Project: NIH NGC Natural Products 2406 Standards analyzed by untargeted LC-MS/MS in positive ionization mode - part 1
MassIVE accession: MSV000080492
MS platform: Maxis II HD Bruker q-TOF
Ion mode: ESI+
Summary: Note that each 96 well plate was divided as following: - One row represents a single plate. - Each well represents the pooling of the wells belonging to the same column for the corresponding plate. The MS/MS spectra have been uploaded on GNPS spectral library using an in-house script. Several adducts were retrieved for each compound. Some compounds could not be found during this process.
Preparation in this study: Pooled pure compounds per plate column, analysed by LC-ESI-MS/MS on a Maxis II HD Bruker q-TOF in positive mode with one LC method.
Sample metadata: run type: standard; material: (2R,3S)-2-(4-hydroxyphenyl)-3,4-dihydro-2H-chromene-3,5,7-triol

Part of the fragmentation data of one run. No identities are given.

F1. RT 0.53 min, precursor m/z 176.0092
# over 25%
86.9922 95.0090 104.0128
# up to 25%
78.0474 86.0034 95.9985 100.9845 116.0056 125.0096 146.0083

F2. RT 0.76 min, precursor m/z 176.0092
# over 25%
95.0076 104.0130
# up to 25%
77.0003 86.0038 95.9999 97.9945 108.9786 116.0059 121.0788 146.0090

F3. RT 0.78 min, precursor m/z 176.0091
# over 25%
86.0030 95.0085 104.0144 116.0062 117.9984 146.0088
# up to 25%
78.9896 86.9926 94.9908 106.9995

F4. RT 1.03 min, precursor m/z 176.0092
# over 25%
86.0044 95.0098
# up to 25%
86.9956 96.0001 99.0022 104.0146 106.0131 116.0062 125.0086 147.0032

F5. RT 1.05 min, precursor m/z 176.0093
# over 25%
86.0031 95.0091
# up to 25%
77.9882 86.9932 104.0151 105.0198 116.0062 125.0105 129.9941 146.0100

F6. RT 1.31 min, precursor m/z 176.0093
# over 25%
86.0047 95.0087 104.0139 125.0116
# up to 25%
76.9981 77.9883 79.0222 96.0096 116.0049 146.0034

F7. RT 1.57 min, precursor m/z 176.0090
# over 25%
86.0025 95.0089 104.0145 116.0058
# up to 25%
86.9950 87.9994 96.0079 103.9811 107.0033 116.1304

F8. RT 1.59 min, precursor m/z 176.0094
# over 25%
86.0047 95.0098 104.0158 116.0063
# up to 25%
77.0045 86.9964 95.1191 95.9994 125.0121 146.0070

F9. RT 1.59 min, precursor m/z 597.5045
# over 25%
451.0648 528.4926
# up to 25%
96.9267 395.4828 424.4923 480.4779 519.4850 519.9874 520.4890 565.9481

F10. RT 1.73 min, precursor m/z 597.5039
# over 25%
154.9856 519.4960 528.4954
# up to 25%
136.9746 472.4973 516.6302 519.4437 529.4884 537.5005 566.9611

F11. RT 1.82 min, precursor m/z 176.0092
# over 25%
95.0087
# up to 25%
76.9988 77.9879 86.0031 86.9929 104.0146 106.9982 116.0062 125.0096 146.0085

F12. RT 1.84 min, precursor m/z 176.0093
# over 25%
86.0037 95.0081 104.0142 116.0055
# up to 25%
76.9972 80.9848 86.9928 125.0134 137.0085 146.0059

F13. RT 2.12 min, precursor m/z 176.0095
# over 25%
86.0033 95.0100 104.0153 116.0063
# up to 25%
76.9985 86.9927 96.0070 97.9988 125.0098 146.0079

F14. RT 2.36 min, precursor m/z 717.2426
# over 25%
145.0282 177.0529 477.0772
# up to 25%
129.0533 178.0600 299.0477 337.0582 478.0579 579.1051 639.1055

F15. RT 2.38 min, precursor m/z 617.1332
# over 25%
79.0213 251.0678 279.0659 295.0625 341.0659
# up to 25%
187.0386 233.0591 249.0577 253.0502 297.0772

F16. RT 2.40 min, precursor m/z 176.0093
# over 25%
86.0042 95.0090
# up to 25%
72.9910 76.9973 77.9862 95.0572 96.0074 104.0157 107.9874 116.0070

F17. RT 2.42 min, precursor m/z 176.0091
# over 25%
86.0041 95.0085 104.0127 116.0068
# up to 25%
76.9984 77.9911 86.9942 94.9919 96.0079 146.0075

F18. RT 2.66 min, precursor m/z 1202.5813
# over 25%
85.0294 127.0416 139.0395 269.1769
# up to 25%
145.0530 251.1678 270.1889 321.0541 325.1183 593.2640

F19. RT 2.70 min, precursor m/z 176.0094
# over 25%
86.0045 95.0098 104.0163
# up to 25%
86.9941 95.9982 96.0101 106.9997 116.0048 125.0117 133.9912

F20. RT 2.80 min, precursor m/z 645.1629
# over 25%
153.0548 253.0508 295.0619 355.0839
# up to 25%
249.0583 267.0642 277.0481 296.0649 323.0545 356.0834

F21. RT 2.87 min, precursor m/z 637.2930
# over 25%
85.0295 237.0296 279.0379 291.0409 347.0942 393.0714 453.0887 460.2388 559.2861 559.7794

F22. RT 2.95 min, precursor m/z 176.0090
# over 25%
86.0023 95.0092 104.0140
# up to 25%
76.9962 87.9986 96.0010 107.0000 116.0053 125.0118 146.0052

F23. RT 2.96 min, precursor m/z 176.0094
# over 25%
86.0032 95.0091 104.0143 116.0050
# up to 25%
76.9990 77.9877 88.0001 95.9954 125.0078 146.0087

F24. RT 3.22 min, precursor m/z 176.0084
# over 25%
86.0038 95.0088 104.0142 116.0044 125.0124
# up to 25%
75.8761 97.9971 107.0008 127.0003 145.9997

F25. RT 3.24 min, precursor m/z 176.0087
# over 25%
86.0029 95.0077 96.0002 104.0133 116.0080 146.0068
# up to 25%
76.8933 77.0006 86.9922 125.0071

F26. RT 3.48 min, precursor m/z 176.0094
# over 25%
86.0036 95.0093 116.0084
# up to 25%
72.9911 77.9888 86.9782 104.0195 105.0162 107.0016 117.0000

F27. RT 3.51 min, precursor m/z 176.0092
# over 25%
86.0048 95.0089 104.0150 116.0044
# up to 25%
76.9982 77.9872 86.9935 117.0018 119.9955 125.0115

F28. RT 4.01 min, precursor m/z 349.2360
# over 25%
349.2351
# up to 25%
81.0698 107.0834 136.9744 208.2101 234.8752 290.2111

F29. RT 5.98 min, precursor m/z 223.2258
# over 25%
93.0694 149.1342 150.1368
# up to 25%
91.0574 95.0824 96.0447 105.0355 124.1218 134.1126 206.1977

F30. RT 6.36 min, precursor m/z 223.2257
# over 25%
92.0572 105.0442 150.1362 206.1986
# up to 25%
79.0532 81.0670 108.0887 119.0869 120.0930 133.0772

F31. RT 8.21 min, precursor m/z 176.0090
# over 25%
86.0033 95.0083 104.0156 116.0038
# up to 25%
86.9919 96.0000 99.0071 106.9985 137.0034 146.0072

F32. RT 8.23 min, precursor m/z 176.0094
# over 25%
86.0038 95.0090 104.0129 116.0060
# up to 25%
76.9971 77.9680 86.9922 125.0125 146.0070 147.0067

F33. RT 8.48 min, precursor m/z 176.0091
# over 25%
86.0033 95.0095 104.0141 116.0055
# up to 25%
72.9923 85.9897 86.9949 95.9990 125.0091 137.0038
